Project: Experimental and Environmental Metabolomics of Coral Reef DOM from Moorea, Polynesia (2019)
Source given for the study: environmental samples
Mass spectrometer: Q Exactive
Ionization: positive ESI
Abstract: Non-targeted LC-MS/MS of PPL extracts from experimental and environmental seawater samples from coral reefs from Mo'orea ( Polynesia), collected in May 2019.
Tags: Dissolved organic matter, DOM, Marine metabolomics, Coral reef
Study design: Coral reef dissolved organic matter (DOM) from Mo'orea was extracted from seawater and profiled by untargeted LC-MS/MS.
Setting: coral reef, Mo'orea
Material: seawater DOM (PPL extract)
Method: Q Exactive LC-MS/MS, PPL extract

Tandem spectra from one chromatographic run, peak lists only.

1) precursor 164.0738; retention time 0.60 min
88.076 (54)
102.091 (658)
120.102 (999)
146.063 (96)
164.072 (54)

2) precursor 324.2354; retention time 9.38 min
135.080 (999)
324.235 (182)

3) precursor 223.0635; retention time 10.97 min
93.070 (80)
95.086 (84)
97.065 (106)
99.044 (89)
105.034 (78)
107.085 (94)
121.101 (97)
137.096 (66)
145.101 (107)
147.117 (87)
163.058 (130)
163.112 (91)
177.074 (83)
205.159 (85)
207.032 (85)
208.125 (106)
209.012 (83)
223.064 (999)

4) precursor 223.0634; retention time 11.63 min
91.058 (64)
95.086 (100)
97.076 (65)
107.085 (84)
114.103 (69)
122.071 (84)
136.087 (153)
138.103 (84)
145.101 (79)
149.023 (127)
163.058 (119)
172.125 (76)
177.074 (102)
177.114 (175)
205.124 (77)
207.032 (102)
209.010 (75)
223.064 (999)
